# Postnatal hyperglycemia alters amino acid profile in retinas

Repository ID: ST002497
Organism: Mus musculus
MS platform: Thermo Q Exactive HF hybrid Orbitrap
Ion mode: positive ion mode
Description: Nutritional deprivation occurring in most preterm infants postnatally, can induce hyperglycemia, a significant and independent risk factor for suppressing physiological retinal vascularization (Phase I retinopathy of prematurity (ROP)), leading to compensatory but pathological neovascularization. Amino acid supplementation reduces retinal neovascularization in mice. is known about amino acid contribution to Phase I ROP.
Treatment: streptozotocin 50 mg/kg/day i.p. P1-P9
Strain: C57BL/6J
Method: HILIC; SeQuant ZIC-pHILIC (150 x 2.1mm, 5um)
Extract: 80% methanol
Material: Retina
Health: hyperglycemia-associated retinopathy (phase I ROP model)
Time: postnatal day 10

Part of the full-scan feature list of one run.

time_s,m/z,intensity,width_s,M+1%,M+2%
504,191.1025,4.3e4,21,-,-
504,180.1592,4.3e4,62,-,-
504,307.1008,4.2e4,13,-,-
504,266.1538,4.2e4,8,-,-
506,112.0720,2.4e5,14,-,-
506,245.0900,2.3e5,20,-,-
506,197.0044,6.9e4,14,-,-
506,175.0226,5.9e4,17,-,-
506,487.3702,5.8e4,13,-,-
506,162.9843,3.9e4,59,-,-
508,152.0899,3.8e5,10,-,-
508,267.0585,3.5e5,16,9,-
508,128.9537,1.5e5,33,-,-
508,205.1180,1.2e5,13,-,-
508,510.1445,4.9e4,13,-,-
509,249.1080,4.0e4,14,-,-
510,127.1232,4.8e5,16,7,-
510,114.0917,2.6e5,49,-,-
510,418.1081,4.9e4,21,-,-
510,221.0919,4.9e4,27,-,-
510,439.1061,4.6e4,10,-,-
510,197.0589,4.2e4,18,-,-
512,442.1194,5.5e4,26,-,-
512,396.1390,5.2e4,14,-,-
513,356.1462,1.9e5,20,18,-
513,254.1020,5.9e4,16,-,-
513,194.1021,5.1e4,22,-,-
513,289.0403,4.6e4,18,-,-
513,244.1287,4.3e4,22,-,-
514,217.0681,1.8e5,19,-,-
514,245.0765,1.6e5,15,15,-
514,238.0741,1.5e5,16,-,-
514,786.1653,8.6e4,14,-,-
514,179.0483,5.8e4,24,-,-
514,144.1383,5.1e4,29,-,-
514,99.0558,5.1e4,62,-,-
514,188.1280,4.7e4,16,-,-
516,153.0406,3.2e5,25,8,10
516,216.0977,1.6e5,17,-,-
516,154.0609,1.5e5,19,-,-
516,257.1241,1.4e5,21,11,-
516,127.0757,1.2e5,11,-,-
516,174.0793,1.0e5,14,-,-
516,218.0023,9.4e4,20,-,-
516,193.0831,7.5e4,17,-,-
516,197.0531,6.0e4,14,-,-
516,368.1176,4.2e4,16,-,-
516,180.0444,4.0e4,51,-,-
517,215.0649,4.4e5,24,8,-
517,430.1569,1.9e5,17,15,-
517,155.0101,1.7e5,7,-,-
517,139.0179,1.2e5,61,-,-
517,304.1030,9.4e4,13,-,-
518,175.0419,4.6e5,23,-,-
518,158.0447,2.1e5,16,-,-
518,104.0898,1.6e5,13,-,-
518,173.9969,1.1e5,21,-,-
518,192.0105,5.4e4,26,-,-
519,122.0716,2.0e5,14,-,-
521,175.0356,1.6e5,23,-,-
521,127.0249,1.2e5,8,-,-
521,560.1204,1.2e5,14,-,-
521,203.1388,1.2e5,17,-,-
521,127.0767,1.2e5,12,-,-
521,188.1027,8.3e4,16,-,-
521,168.0766,7.9e4,69,-,-
521,186.0760,6.1e4,37,-,-
521,454.1554,5.5e4,14,-,-
521,128.0475,4.8e4,16,-,-
521,212.1125,4.3e4,16,-,-
521,151.5390,4.0e4,13,-,-
521,498.1193,4.0e4,13,-,-
522,347.0698,1.6e5,14,-,-
522,341.0617,1.4e5,20,-,-
522,326.0849,1.4e5,20,-,-
522,385.1263,1.2e5,24,17,-
522,629.1927,7.9e4,14,-,-
522,363.1444,7.2e4,17,-,-
522,172.0368,4.8e4,13,-,-
523,135.0302,4.2e5,19,4,-
523,204.0865,1.9e5,30,-,-
523,110.0353,1.9e5,19,-,-
523,155.0102,1.9e5,9,-,-
523,197.1143,1.7e5,20,-,-
523,177.0869,8.5e4,13,-,-
523,100.0399,4.8e4,13,-,-
524,203.1024,7.9e4,17,-,-
524,429.2456,5.3e4,20,-,-
524,380.1673,3.9e4,9,-,-
526,118.1100,1.2e5,7,-,-
526,222.0970,9.1e4,46,-,-
526,151.9891,8.8e4,13,-,-
526,174.0807,8.5e4,14,-,-
526,198.1234,6.3e4,21,-,-
528,129.1025,2.7e5,14,-,-
528,759.2301,2.7e5,8,31,-
528,130.0588,2.3e5,6,-,-
528,435.1483,1.3e5,15,-,-
528,275.1492,1.3e5,13,-,-
528,395.1286,5.8e4,14,-,-
528,121.0320,4.9e4,14,-,-
529,118.1093,3.4e5,7,-,-
529,130.1134,2.7e5,10,5,-
529,231.0909,6.0e4,18,-,-
529,479.1126,4.1e4,11,-,-
530,206.1022,7.9e4,7,-,-
532,257.0740,1.5e5,13,-,-
532,332.1925,1.5e5,17,20,-
532,244.0789,1.3e5,22,-,-
532,341.1738,1.0e5,14,-,-
532,134.0812,7.7e4,15,-,-
532,212.1493,6.3e4,26,-,-
532,213.0934,5.0e4,15,-,-
532,216.1228,4.4e4,21,-,-
532,147.0764,4.2e4,23,-,-
533,270.1445,3.2e5,25,15,-
533,328.0624,2.0e5,24,15,-
533,240.1088,1.1e5,14,-,-
533,212.0388,9.7e4,14,-,-
533,188.0541,8.3e4,13,-,-
533,170.0520,6.1e4,14,-,-
533,227.1136,5.3e4,11,-,-
533,230.0956,5.2e4,20,-,-
533,123.0406,5.2e4,56,-,-
533,261.1442,4.8e4,15,-,-
533,473.1042,4.7e4,8,-,-
533,196.0633,4.4e4,12,-,-
533,320.2429,4.2e4,69,-,-
533,176.1280,3.9e4,17,-,-
534,130.1126,2.4e5,14,-,-
534,347.1071,2.2e5,30,15,-
534,413.1778,2.1e5,12,15,-
534,310.1142,9.8e4,14,-,-
534,162.0499,8.6e4,11,-,-
534,611.1550,8.4e4,25,34,-
534,206.1022,7.9e4,21,-,-
534,156.0765,5.8e4,44,-,-
534,95.0246,5.6e4,12,-,-
534,356.2178,5.4e4,11,-,-
536,123.0969,3.7e5,14,-,-
536,116.0930,3.4e5,7,-,-
536,224.0584,1.2e5,16,-,-
536,329.1738,9.5e4,12,-,-
536,139.0502,9.0e4,5,-,-
536,172.1160,6.6e4,23,-,-
536,495.1867,6.1e4,18,-,-
536,288.2025,5.3e4,21,-,-
537,116.0490,4.8e5,5,-,-
537,159.1126,4.3e5,12,9,-
537,224.1126,2.6e5,34,9,-
537,284.1869,2.4e5,19,-,-
537,113.0350,1.4e5,14,-,-
537,307.0777,1.1e5,30,-,-
537,96.0813,9.2e4,14,-,-
537,246.1082,4.9e4,12,-,-
537,125.0824,4.9e4,62,-,-
537,401.1779,4.3e4,11,-,-
537,242.0689,4.2e4,18,-,-
537,236.1490,4.0e4,38,-,-
539,165.1264,6.3e4,12,-,-
539,278.1231,4.6e4,14,-,-
539,226.0741,4.1e4,11,-,-
540,118.1103,4.1e5,10,8,-
540,250.1394,1.7e5,9,-,-
540,124.0751,1.4e5,14,-,-
540,72.0704,1.4e5,7,-,-
540,388.0723,8.5e4,19,-,-
540,171.0893,6.1e4,12,-,-
540,214.1264,4.9e4,60,-,-
540,477.2122,4.8e4,8,-,-
540,305.9838,4.7e4,27,-,-
540,876.3197,4.6e4,10,-,-
540,76.0886,4.6e4,11,-,-
541,147.0473,1.8e5,13,-,-
541,194.0843,1.4e5,18,-,-
541,279.0465,9.8e4,17,-,-
541,344.1338,7.6e4,12,-,-
541,415.2066,5.1e4,10,-,-
541,110.0717,4.6e4,63,-,-
541,263.1235,4.1e4,8,-,-
543,217.1544,3.7e5,14,12,-
543,164.0738,2.7e5,11,-,-
543,155.0425,2.3e5,15,-,-
543,192.1227,1.4e5,17,-,-
543,218.1385,1.0e5,15,-,-
543,112.0509,8.6e4,14,-,-
543,267.1196,8.4e4,29,-,-
543,419.3153,4.7e4,78,-,-
544,891.5845,1.0e5,15,-,-
545,405.1756,9.2e4,15,-,-
545,308.0849,6.3e4,15,-,-
545,364.2689,6.0e4,141,-,-
545,187.1262,5.2e4,63,-,-
547,248.1237,4.6e5,14,-,-
547,517.1688,2.2e5,26,-,-
547,215.1387,1.5e5,29,-,-
547,323.0579,8.2e4,30,-,-
547,605.1470,6.4e4,23,-,-
547,103.0329,6.0e4,11,-,-
547,354.2018,5.2e4,24,-,-
